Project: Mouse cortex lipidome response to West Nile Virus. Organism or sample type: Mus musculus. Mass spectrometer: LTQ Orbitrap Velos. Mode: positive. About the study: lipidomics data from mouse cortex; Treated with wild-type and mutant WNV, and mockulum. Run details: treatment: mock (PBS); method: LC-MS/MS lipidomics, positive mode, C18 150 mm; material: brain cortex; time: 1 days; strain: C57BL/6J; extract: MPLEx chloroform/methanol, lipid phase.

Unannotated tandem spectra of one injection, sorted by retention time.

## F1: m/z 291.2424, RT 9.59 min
mz,RA
137.0297,102
151.0997,151
159.0084,77
179.1097,100
206.0247,576
206.9864,71
208.1081,372
217.1696,173
221.1522,190
231.1851,76
235.1090,125
263.2177,159
273.2495,549
274.1742,999

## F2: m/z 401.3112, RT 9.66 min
mz,RA
233.0527,230
249.1148,79
257.2557,61
299.1241,66
300.0463,220
301.1541,296
316.1691,176
338.2814,61
341.1366,77
355.3042,111
356.2803,166
357.2696,67
365.3139,224
383.2035,999

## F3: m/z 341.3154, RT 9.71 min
mz,RA
196.1837,89
202.1356,60
210.1252,41
258.0244,43
269.1950,114
275.2780,26
278.2605,799
281.2704,79
293.3041,225
296.2577,65
299.3093,64
323.2642,240
324.2077,90
341.3104,999

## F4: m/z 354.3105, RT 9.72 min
mz,RA
103.0500,999
119.0257,18
175.0416,837
267.0539,13
309.3060,29
335.1432,11
336.3953,84
337.2078,427

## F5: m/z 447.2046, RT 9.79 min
mz,RA
289.1962,17
297.0843,37
335.0587,23
349.3961,11
353.1654,660
391.1319,999
413.2538,11
429.2323,64
430.3365,126
447.1989,201

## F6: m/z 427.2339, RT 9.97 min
mz,RA
110.9652,35
128.9300,140
141.1123,28
147.0433,17
268.0223,19
269.1465,999
287.1219,259
355.2738,16
363.3037,12
381.2022,26
382.2763,26
408.3114,26
409.1681,110
410.3205,32

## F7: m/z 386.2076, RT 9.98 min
mz,RA
91.0544,521
109.0623,440
121.1020,406
133.9896,361
157.0096,448
168.1024,473
185.1300,468
217.9682,333
260.1124,385
368.3364,435
377.4001,363
384.1288,999

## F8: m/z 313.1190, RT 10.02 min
mz,RA
83.0825,391
175.0683,282
183.0502,88
205.0590,122
213.0995,38
227.0341,112
231.1604,34
239.0991,36
241.1562,39
253.2357,34
257.0264,999
283.1816,29
295.2793,229
296.2635,205

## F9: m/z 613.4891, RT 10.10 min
mz,RA
200.9205,55
318.1559,62
355.0711,64
356.0433,185
356.9978,246
358.0774,351
527.2067,206
528.0952,41
531.5109,38
553.4448,65
577.5209,638
579.9301,73
595.4827,999
596.4769,151

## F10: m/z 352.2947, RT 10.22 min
mz,RA
93.9550,540
101.9615,592
152.0685,999
188.0219,611
190.0032,669
278.2490,879
319.2639,546
324.9572,533
335.2933,594

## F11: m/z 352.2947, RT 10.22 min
mz,RA
152.0531,185
210.1747,223
212.0836,194
265.2474,238
275.0767,144
279.1142,357
289.1150,219
289.7913,191
294.3153,718
307.2301,354
316.2591,171
320.1689,188
334.2502,817
335.3136,999

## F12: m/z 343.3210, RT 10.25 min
mz,RA
93.1112,172
101.1139,171
135.0129,174
142.1577,257
143.0102,251
146.0640,188
215.8121,175
325.2137,999
326.1877,200
343.3211,596

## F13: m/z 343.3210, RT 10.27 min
mz,RA
206.9923,99
243.0891,289
247.1681,51
255.0927,72
270.2013,67
271.1550,67
294.3157,85
295.2479,136
298.2632,157
311.1908,95
313.1054,90
316.2150,85
325.1690,999
326.2268,250

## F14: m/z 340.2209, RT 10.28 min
mz,RA
194.0595,12
214.0162,13
216.1396,16
228.0640,56
240.0324,177
264.1370,16
268.3092,23
316.3013,24
322.2735,999
323.2675,42
338.1970,150

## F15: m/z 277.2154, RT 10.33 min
mz,RA
151.0406,358
161.1554,231
162.0471,204
175.1622,261
179.0495,223
193.1372,211
195.1204,339
203.0045,999
221.1299,452
231.1892,189
241.1894,552
249.0319,235
260.2520,452
261.3266,154

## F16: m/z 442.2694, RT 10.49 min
mz,RA
270.1221,233
283.2520,190
300.2990,234
321.0503,174
327.6982,223
337.1815,298
342.3374,238
361.3142,293
379.3628,576
382.3590,268
396.3420,207
397.3215,588
424.3195,999
425.3004,880

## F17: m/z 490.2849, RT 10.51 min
mz,RA
195.0615,242
304.1251,111
348.2863,107
369.1142,118
403.0353,102
405.8959,136
444.4701,235
445.3914,481
455.2453,182
457.3710,140
459.7163,104
471.2465,523
472.3068,999
473.3279,554

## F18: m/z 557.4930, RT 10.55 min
mz,RA
396.3351,6
397.3329,6
411.3516,7
413.3631,8
427.3805,9
495.4461,6
504.4240,13
505.4306,39
521.4542,21
522.4465,55
523.4415,202
539.4644,145
540.4677,252
557.4940,999

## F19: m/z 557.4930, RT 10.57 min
mz,RA
278.2647,26
279.2386,36
280.2969,19
368.3101,16
385.3093,27
424.3973,18
441.4905,21
504.5527,48
505.4157,55
521.5409,107
522.4779,390
523.4958,270
539.5258,529
540.5078,999

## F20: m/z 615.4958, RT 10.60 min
mz,RA
356.2372,38
358.1953,48
375.0971,41
509.1038,38
510.1875,122
527.2239,110
528.1630,447
555.3895,40
570.4737,95
579.4280,725
580.2266,47
587.1589,48
597.4080,999
598.4861,121

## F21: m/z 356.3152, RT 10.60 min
mz,RA
99.9364,167
125.0955,663
137.1293,136
199.0711,193
214.1980,165
269.1296,423
270.1329,999
274.1069,323
285.0075,505
286.0089,850
287.0049,395
327.1930,180
328.2973,237

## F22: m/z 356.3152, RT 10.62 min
mz,RA
193.2300,167
212.1298,211
253.1673,149
256.0939,233
267.0689,154
267.9167,999
268.9856,160
270.1894,922
300.1945,181
311.2033,890
320.1139,202
328.2502,170
338.2426,906
340.1555,126

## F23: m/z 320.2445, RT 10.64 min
mz,RA
98.9488,86
166.0827,90
181.0782,99
184.1329,179
209.0005,79
210.9932,444
259.0132,374
262.2585,207
274.2473,242
285.3315,244
288.3423,332
302.2399,425
303.1562,999
304.0615,96

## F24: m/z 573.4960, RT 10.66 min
mz,RA
294.2308,59
296.2145,28
388.3248,147
402.3867,60
442.4600,104
458.4118,26
459.3906,385
473.4538,85
475.4269,78
520.6303,41
521.5426,57
538.4196,337
555.5212,999
556.4454,272

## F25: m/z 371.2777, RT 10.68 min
mz,RA
128.9815,122
146.9777,118
227.1608,45
241.2272,134
259.1410,517
281.1602,84
294.3008,60
299.1874,999
317.2378,23
326.2498,37
329.0172,31
353.2629,558
354.3799,36
355.0672,529

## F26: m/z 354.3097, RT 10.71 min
mz,RA
103.1265,375
175.1419,999
222.1417,61
233.0894,83
252.1742,115
255.2015,62
267.0711,212
287.0119,97
291.2517,178
295.2541,139
309.2069,384
318.3692,85
336.2498,639
337.2213,421

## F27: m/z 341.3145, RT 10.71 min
mz,RA
142.1118,43
143.0675,14
182.0375,15
182.9907,18
270.3133,19
278.1365,144
279.1816,999
294.1726,74
294.8955,12
297.0738,81
307.2396,16
324.2180,206
325.1231,168

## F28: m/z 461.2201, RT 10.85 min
mz,RA
109.0413,22
128.9534,27
147.1172,8
164.9200,21
165.0310,119
175.0882,9
235.0812,7
241.0618,32
297.1248,65
349.0962,12
353.1872,552
405.1580,197
444.3454,9
461.2212,999

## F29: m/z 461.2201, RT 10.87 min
mz,RA
164.9845,28
255.2806,26
297.1720,32
343.1946,26
349.1591,47
353.1700,999
401.1424,52
405.1387,973
406.1647,65
416.1967,29
442.6540,51
443.4288,237
444.3925,140
461.2257,431

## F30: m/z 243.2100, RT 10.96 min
mz,RA
121.1262,120
130.9970,313
133.1621,123
135.0591,132
145.0786,348
147.0242,318
159.0213,543
161.0629,480
163.1024,74
173.0563,999
175.1330,150
187.1712,801
201.1019,541
215.1703,320

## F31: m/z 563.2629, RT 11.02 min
mz,RA
284.7060,329
475.2052,206
477.3205,119
501.3276,178
502.4033,123
503.2574,285
507.1983,999
518.3629,151
519.1599,340
520.1772,337
521.3254,215
531.3304,376
545.3470,908
546.3123,453

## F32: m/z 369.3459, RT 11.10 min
mz,RA
109.0553,32
133.8562,26
149.0446,95
178.0553,28
227.0461,147
260.3271,27
292.0013,23
311.2799,24
314.6595,28
327.0774,999
328.0798,115
333.1707,29
343.3700,28
369.3491,140

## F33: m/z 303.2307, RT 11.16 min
mz,RA
167.0455,30
183.1537,44
187.1586,40
189.1057,56
201.2015,115
203.1396,47
215.1281,46
219.1376,46
233.1075,50
243.1366,109
247.1130,96
257.1582,140
267.1826,358
285.1852,999

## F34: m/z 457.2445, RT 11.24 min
mz,RA
91.9533,42
156.1379,999
156.9678,44
157.1414,484
165.0983,44
180.8929,40
393.7065,50
430.1088,52
436.4898,55

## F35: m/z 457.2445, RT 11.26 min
mz,RA
156.1666,994
157.1720,569
320.2608,161
322.2347,180
371.8560,254
394.3474,226
397.1939,259
399.2301,384
401.3125,169
412.2580,742
415.1928,179
421.1745,267
439.2962,999
440.2223,650

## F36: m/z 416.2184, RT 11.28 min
mz,RA
233.1006,175
234.0207,144
249.1026,31
338.1900,25
353.3079,48
354.2369,22
356.2302,36
360.2383,34
370.2459,27
371.2146,999
372.1890,18
397.2414,97
398.2336,589
399.1689,528

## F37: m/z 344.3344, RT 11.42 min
mz,RA
136.8763,99
163.8690,78
227.0456,188
228.0506,298
255.2316,234
284.1116,505
287.0680,436
288.0709,999
289.0755,118
313.2243,729
323.2933,90

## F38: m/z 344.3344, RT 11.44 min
mz,RA
173.0878,65
232.1409,51
234.1859,47
255.2202,123
281.2157,492
282.0024,49
284.0000,53
286.9515,235
288.0530,788
289.2011,81
299.1463,159
313.1492,61
326.3402,999
327.2076,300

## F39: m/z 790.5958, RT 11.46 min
mz,RA
175.0732,43
233.0298,92
291.2504,83
349.2236,95
407.3261,107
425.2841,30
465.3016,52
483.3783,50
523.3900,40
541.4480,24
581.6119,18
605.5246,240
772.8224,108
773.5355,999

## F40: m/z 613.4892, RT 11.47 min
mz,RA
124.9373,100
128.9533,34
142.9480,72
198.9755,21
211.9690,16
289.0719,17
355.0701,24
356.0692,30
357.0659,31
358.0682,23
509.2034,174
527.2134,999
535.4081,17
561.5007,16

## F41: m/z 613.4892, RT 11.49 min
mz,RA
318.2131,110
355.0023,92
356.0764,156
357.0822,311
358.0986,355
509.2642,106
527.2804,999
528.2883,81
553.2396,110
568.4117,91
569.1439,50
580.1589,53
595.3541,146
596.1755,257

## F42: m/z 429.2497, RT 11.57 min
mz,RA
98.9841,999
149.0445,94
167.0535,12
172.9749,10
190.0698,10
208.9527,527
225.0436,11
233.0835,81
318.9218,88
341.0172,165
359.0282,218
397.2044,15
411.2213,13

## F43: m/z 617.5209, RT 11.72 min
mz,RA
305.0854,95
320.2134,436
420.3164,104
518.2809,116
530.4021,200
559.3028,225
571.8940,120
573.1373,177
581.4944,274
582.2737,94
594.8883,105
599.5106,999
600.5759,315
608.2718,168

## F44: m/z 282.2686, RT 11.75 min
mz,RA
128.0275,20
135.1578,18
143.1118,15
163.2144,19
165.1185,18
167.1469,15
170.1673,27
198.2329,26
226.1536,28
245.1573,22
246.2557,28
247.1873,415
264.2772,105
265.2136,999

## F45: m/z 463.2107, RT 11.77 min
mz,RA
128.0250,67
128.9533,999
142.9466,73
164.9202,368
233.0835,100
250.2055,68
332.7106,63
403.2043,68
429.2661,81
446.3666,118

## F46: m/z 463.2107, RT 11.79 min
mz,RA
343.2335,133
358.3668,108
361.0459,66
377.9436,95
399.6807,156
400.2888,172
403.2267,112
407.1862,172
418.3503,182
427.2939,69
428.6572,85
445.2476,513
446.2042,999
454.7294,220

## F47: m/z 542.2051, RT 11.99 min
mz,RA
183.9943,403
198.1638,24
264.2516,91
383.2584,31
456.9633,37
479.3829,47
482.4340,39
484.3493,25
497.3264,64
506.3531,108
524.2658,813
525.2512,999
526.1125,38
533.8401,46

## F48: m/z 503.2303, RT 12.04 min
mz,RA
128.9534,33
135.1168,22
149.0381,15
165.0306,30
217.0983,532
241.0642,20
297.1236,23
315.1364,22
353.1871,137
371.1968,33
373.1534,16
429.2163,44
447.1689,454
503.2314,999

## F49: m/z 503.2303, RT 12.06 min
mz,RA
217.0752,61
353.2325,81
391.1624,16
418.1321,18
429.3015,44
446.1940,17
447.1757,999
448.1145,16
458.2382,45
476.3130,27
485.3227,243
486.3747,104
494.2454,19
494.8827,32

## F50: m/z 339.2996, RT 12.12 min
mz,RA
169.9528,36
211.1196,34
250.0266,53
263.3023,50
283.1783,101
289.3626,65
294.2092,999
298.1346,51
304.1675,56
307.0472,34
312.0026,78
321.2150,182
322.1479,176
328.1799,40

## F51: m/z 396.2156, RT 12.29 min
mz,RA
147.0801,15
193.0643,125
233.0593,24
249.0905,13
259.0749,28
277.0853,999
295.0953,39
318.2096,113
336.2205,48
378.2307,119

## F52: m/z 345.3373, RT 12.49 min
mz,RA
148.8983,74
201.9742,69
206.8420,76
233.0818,162
246.1455,621
260.0477,76
283.9731,76
298.2135,178
310.0106,71
313.2243,999
327.2292,127
342.7208,90

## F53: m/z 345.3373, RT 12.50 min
mz,RA
173.1430,29
191.2267,35
246.1449,174
247.1490,39
280.3347,152
281.3344,253
282.3236,999
283.2993,30
289.2087,34
298.1370,100
303.3611,29
313.2025,182
327.2377,206
328.1569,90

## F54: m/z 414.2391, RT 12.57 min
mz,RA
255.2251,73
313.1268,304
325.3806,66
336.1287,543
351.2121,204
352.1799,249
354.2517,442
358.1519,70
368.2529,92
369.2065,601
395.2648,180
396.1889,999
397.1885,166
405.8995,67

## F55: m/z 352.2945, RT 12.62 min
mz,RA
137.8478,94
166.0563,114
194.0707,203
270.2424,298
277.0845,257
278.0893,999
318.2551,110
321.7610,105
335.2583,194
335.2888,96

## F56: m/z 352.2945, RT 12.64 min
mz,RA
202.9538,110
260.1452,113
275.2702,113
276.1771,158
278.1256,881
280.3295,236
281.9911,162
289.1962,169
296.0321,128
306.2969,107
310.3163,123
320.3927,103
334.2929,999
335.2761,683

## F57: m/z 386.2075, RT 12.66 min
mz,RA
313.0935,535
314.1762,112
341.2066,51
367.4514,12
368.3603,196
369.1530,999

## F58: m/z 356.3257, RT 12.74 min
mz,RA
179.2204,121
201.0836,116
211.1421,146
283.2066,149
284.2261,641
293.1883,137
296.2357,213
311.1631,747
318.2116,891
320.1689,130
324.2863,152
328.1194,159
338.2752,999
339.2343,391

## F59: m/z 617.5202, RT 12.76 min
mz,RA
277.2140,58
320.2264,686
418.2323,121
437.2990,209
526.2320,54
530.2109,103
533.2496,55
557.4385,86
558.0483,50
559.4294,58
581.5917,567
599.4081,769
600.4102,999
608.4679,67

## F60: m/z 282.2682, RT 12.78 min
mz,RA
151.1101,19
163.1455,21
165.1805,23
167.2066,17
184.1973,17
198.2463,18
212.2336,15
222.2169,16
226.2661,16
245.2448,28
246.2060,65
247.2306,406
264.2596,140
265.2327,999
